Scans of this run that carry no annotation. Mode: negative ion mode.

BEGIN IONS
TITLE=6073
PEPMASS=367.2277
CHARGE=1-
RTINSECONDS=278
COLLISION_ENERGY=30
73.6517 36
79.4815 47
85.5863 36
250.4398 43
367.2294 100
END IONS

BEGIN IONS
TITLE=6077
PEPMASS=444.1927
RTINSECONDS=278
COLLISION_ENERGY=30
59.0139 100
267.2358 47
272.7092 43
444.1899 68
END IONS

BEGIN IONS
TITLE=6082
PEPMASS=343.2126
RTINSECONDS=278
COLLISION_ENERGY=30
59.0140 100
63.9805 30
87.0086 54
222.8767 30
299.9422 35
END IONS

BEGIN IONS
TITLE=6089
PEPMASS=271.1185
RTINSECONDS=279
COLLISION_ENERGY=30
59.0139 28
87.0090 43
271.1206 100
END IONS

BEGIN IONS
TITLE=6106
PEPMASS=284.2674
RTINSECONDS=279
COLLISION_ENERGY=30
77.5033 7
106.6707 6
266.9724 7
284.2674 100
END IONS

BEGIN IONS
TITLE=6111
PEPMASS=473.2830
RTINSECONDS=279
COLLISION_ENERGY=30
55.0247 7
59.0139 33
78.0318 9
87.0089 9
473.2824 100
END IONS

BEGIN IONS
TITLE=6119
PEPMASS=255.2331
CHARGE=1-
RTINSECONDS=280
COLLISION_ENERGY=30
255.1617 1
255.2014 4
255.2329 100
255.2880 1
255.3024 1
END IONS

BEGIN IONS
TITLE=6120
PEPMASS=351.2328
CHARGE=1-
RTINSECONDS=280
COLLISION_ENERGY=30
59.0603 1
62.9193 2
269.2459 2
351.2329 100
END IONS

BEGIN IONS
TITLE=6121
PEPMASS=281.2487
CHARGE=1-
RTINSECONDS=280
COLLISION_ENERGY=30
167.9067 1
281.2487 100
END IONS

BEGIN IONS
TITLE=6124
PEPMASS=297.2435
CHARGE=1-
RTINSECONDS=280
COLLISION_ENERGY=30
215.0923 6
297.2441 100
END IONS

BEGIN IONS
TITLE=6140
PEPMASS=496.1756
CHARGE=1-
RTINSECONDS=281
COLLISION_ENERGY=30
59.0139 64
61.9883 17
97.1176 11
436.1542 100
END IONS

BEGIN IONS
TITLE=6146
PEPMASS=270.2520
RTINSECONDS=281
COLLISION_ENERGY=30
92.3363 12
96.2192 12
115.6827 14
160.0916 14
270.2516 100
END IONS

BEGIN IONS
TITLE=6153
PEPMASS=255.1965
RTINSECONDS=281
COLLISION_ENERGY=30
255.1618 1
255.2007 4
255.2328 100
255.2869 1
255.3034 1
END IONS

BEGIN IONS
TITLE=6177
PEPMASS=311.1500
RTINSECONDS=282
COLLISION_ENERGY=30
160.0681 100
END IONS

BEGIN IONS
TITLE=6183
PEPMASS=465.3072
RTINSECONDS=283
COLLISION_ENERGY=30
59.0139 100
61.9883 33
124.9702 31
160.8331 26
398.2580 32
405.2886 29
END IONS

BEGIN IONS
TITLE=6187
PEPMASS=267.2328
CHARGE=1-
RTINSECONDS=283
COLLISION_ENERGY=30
87.0088 1
267.2330 100
END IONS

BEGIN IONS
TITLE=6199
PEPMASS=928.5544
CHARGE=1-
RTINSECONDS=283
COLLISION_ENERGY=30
238.9434 14
261.1489 15
281.2481 100
295.2674 18
372.9984 14
854.5245 19
867.4880 15
END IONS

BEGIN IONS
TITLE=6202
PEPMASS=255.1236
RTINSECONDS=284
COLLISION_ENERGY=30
255.1618 1
255.2021 3
255.2329 100
255.3038 1
END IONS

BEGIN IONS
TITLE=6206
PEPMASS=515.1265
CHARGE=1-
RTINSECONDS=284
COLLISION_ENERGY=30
59.0141 59
225.0071 100
255.2320 22
293.0722 74
END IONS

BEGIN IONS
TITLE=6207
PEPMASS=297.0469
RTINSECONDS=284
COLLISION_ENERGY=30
215.0945 100
297.0478 82
END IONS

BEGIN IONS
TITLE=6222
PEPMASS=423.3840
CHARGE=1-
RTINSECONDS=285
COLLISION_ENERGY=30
57.2994 2
65.1662 2
84.1661 2
141.4733 2
179.4780 2
309.3901 2
423.3845 100
END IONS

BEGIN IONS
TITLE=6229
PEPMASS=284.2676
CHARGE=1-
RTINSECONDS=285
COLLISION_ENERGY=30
60.6257 6
107.8531 6
108.8015 7
116.5561 6
153.1256 6
284.2675 100
END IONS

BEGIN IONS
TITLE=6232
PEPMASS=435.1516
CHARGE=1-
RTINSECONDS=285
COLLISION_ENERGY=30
59.0138 10
193.2430 4
255.2341 15
435.1516 100
END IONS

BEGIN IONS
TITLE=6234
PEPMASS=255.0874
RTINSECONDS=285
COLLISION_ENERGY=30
255.1617 1
255.2024 3
255.2328 100
255.2867 1
255.3029 1
END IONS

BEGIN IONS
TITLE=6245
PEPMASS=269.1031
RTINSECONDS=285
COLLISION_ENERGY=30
197.1222 100
END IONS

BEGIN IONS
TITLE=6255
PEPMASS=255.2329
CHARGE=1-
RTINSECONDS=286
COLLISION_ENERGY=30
255.1616 1
255.2015 4
255.2329 100
255.2867 1
255.3038 1
END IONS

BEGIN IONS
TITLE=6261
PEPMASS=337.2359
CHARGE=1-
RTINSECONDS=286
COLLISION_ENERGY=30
59.0140 13
255.2327 100
256.0606 5
337.2359 15
END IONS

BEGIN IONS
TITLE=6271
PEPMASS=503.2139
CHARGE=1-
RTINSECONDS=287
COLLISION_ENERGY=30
59.0140 14
84.1006 6
218.8875 6
503.2141 100
END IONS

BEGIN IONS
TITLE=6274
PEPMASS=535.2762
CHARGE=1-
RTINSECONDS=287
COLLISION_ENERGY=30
59.0139 97
376.4881 96
515.2403 100
END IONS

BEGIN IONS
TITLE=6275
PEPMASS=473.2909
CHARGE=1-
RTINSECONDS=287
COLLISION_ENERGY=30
55.0773 28
59.0139 100
208.0131 24
245.1548 42
372.2336 31
432.7743 28
END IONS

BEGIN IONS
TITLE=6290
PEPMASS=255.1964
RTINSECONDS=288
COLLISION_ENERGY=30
255.1620 1
255.2330 100
255.2875 1
255.3036 1
END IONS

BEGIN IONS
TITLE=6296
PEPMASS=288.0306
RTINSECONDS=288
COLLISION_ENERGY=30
59.0138 100
176.0922 3
185.9622 4
203.9727 13
227.9736 11
END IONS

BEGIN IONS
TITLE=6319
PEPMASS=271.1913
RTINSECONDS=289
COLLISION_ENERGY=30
59.0140 73
87.0088 54
109.9576 33
183.1032 38
201.1621 33
213.1509 42
253.1077 39
271.1933 100
END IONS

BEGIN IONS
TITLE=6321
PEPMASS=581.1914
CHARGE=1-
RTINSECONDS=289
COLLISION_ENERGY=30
421.1005 61
457.0214 9
488.7334 7
563.1808 100
END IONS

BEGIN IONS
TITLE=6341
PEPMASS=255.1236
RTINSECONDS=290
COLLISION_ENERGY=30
255.1627 1
255.1767 1
255.2330 100
255.3038 1
END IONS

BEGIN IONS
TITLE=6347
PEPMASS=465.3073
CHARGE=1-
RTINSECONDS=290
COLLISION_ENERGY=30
59.0139 100
61.9883 74
229.7441 33
405.2884 49
END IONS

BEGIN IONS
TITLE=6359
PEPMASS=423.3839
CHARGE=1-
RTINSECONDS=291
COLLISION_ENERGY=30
61.9882 4
193.0718 3
423.3851 100
END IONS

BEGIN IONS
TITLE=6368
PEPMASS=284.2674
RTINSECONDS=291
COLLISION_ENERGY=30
59.0139 16
124.6195 7
138.6769 7
284.2674 100
END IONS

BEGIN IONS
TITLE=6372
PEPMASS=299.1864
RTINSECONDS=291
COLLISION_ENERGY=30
59.0138 56
87.0088 55
113.0613 22
199.9465 21
217.0046 55
220.9864 21
299.1883 100
END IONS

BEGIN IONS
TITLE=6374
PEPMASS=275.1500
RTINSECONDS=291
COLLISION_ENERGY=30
59.0138 66
87.0088 43
97.1362 21
104.0092 23
143.0714 42
232.7514 23
275.1521 100
END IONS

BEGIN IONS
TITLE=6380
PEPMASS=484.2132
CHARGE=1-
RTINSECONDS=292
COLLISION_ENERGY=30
59.0139 83
61.9883 22
255.2335 100
437.9425 13
END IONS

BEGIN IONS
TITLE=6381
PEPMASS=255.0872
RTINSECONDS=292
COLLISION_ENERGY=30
255.1625 1
255.1767 1
255.2330 100
255.3034 1
END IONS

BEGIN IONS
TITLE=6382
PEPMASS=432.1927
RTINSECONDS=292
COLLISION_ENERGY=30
59.0137 52
61.9883 15
78.0148 11
255.2337 65
340.2809 11
343.9282 14
362.3667 11
373.1769 13
400.1246 100
401.1222 53
432.1941 31
END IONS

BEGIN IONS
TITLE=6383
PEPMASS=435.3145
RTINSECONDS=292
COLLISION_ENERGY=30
59.0138 23
61.9883 12
164.8960 7
165.8766 6
181.0938 6
255.2332 100
403.1256 51
433.0446 6
END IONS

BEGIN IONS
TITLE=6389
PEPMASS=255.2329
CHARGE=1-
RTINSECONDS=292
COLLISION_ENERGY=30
255.1633 1
255.2329 100
255.3037 1
END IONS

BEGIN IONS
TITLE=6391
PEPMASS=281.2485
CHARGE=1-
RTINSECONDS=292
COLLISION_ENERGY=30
94.9977 1
281.2487 100
END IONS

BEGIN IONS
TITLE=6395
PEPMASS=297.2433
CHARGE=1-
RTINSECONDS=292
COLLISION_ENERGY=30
57.0347 5
59.0139 8
215.0933 10
297.2441 100
END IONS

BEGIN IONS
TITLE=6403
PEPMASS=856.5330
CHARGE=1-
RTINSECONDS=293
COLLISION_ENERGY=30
224.0681 16
231.1766 17
241.2187 47
275.1649 44
281.2493 100
283.0974 15
733.4698 15
745.7306 16
END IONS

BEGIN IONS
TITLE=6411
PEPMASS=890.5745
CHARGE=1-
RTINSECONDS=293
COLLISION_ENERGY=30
155.1073 15
168.0426 12
171.1037 24
281.2491 100
291.1975 22
309.2079 22
504.2990 8
530.3277 10
728.4658 11
END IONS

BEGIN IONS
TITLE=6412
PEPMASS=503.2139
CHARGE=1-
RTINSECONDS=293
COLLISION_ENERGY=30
59.0140 20
97.0658 10
113.0612 13
503.2123 100
END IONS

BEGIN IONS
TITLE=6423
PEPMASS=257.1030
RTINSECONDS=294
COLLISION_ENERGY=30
256.1653 1
256.2364 100
256.2928 1
256.3071 1
257.1034 1
257.1402 1
257.2391 31
END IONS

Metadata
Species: Caenorhabditis elegans
Instrument: Thermo Orbitrap ID-X Tribrid
Run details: genotype: osm-8(dr170) ptr-23(dr180) double mutant; medium: NGM plates with OP50, 51 mM NaCl; material: whole worms (day 1 adults); method: negative mode lipidomics, C18; time: day 1 adult; sample source: C.Elegans tissue
Data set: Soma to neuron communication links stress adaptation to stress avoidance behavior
